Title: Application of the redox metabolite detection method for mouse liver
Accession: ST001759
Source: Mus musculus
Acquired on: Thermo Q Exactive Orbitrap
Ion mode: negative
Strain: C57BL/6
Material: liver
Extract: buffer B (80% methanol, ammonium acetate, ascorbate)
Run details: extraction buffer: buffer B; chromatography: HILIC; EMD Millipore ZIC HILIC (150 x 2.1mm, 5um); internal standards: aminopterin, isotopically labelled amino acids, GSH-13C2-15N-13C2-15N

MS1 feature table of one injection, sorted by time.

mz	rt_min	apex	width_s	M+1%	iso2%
221.182	3.73	3.2e4	13	-	-
277.145	3.73	3.0e4	21	-	-
342.567	3.73	2.9e4	24	-	-
125.061	3.73	2.8e4	20	-	-
170.082	3.73	2.5e4	11	-	-
307.264	3.73	2.0e4	12	-	-
255.089	3.76	6.1e4	20	-	-
133.041	3.76	3.2e4	33	-	-
190.062	3.76	2.9e4	35	-	-
82.030	3.76	2.4e4	6	-	-
149.036	3.76	2.3e4	9	-	-
292.192	3.76	2.0e4	12	-	-
127.004	3.79	8.9e4	11	-	-
212.002	3.79	8.8e4	18	-	-
254.698	3.79	4.6e4	9	-	-
111.056	3.79	3.6e4	18	-	-
454.318	3.79	3.0e4	51	-	-
75.045	3.79	2.8e4	56	-	-
767.548	3.79	2.6e4	17	-	-
364.075	3.79	2.5e4	4	-	-
172.098	3.79	2.2e4	9	-	-
131.037	3.81	8.7e4	20	-	-
394.965	3.81	6.1e4	14	-	-
125.900	3.81	3.4e4	8	-	-
191.108	3.81	2.9e4	29	-	-
118.005	3.81	2.8e4	14	-	-
108.046	3.81	2.4e4	45	-	-
339.327	3.81	2.3e4	6	-	-
276.932	3.81	2.3e4	6	-	-
139.077	3.81	2.1e4	8	-	-
845.579	3.81	2.1e4	9	-	-
220.147	3.84	3.6e4	5	-	-
112.004	3.84	3.2e4	53	-	-
136.052	3.84	3.0e4	53	-	-
157.051	3.84	3.0e4	12	-	-
220.936	3.84	2.8e4	17	-	-
176.047	3.84	2.8e4	27	-	-
211.134	3.84	2.6e4	14	-	-
125.097	3.84	2.4e4	12	-	-
112.999	3.84	2.3e4	15	-	-
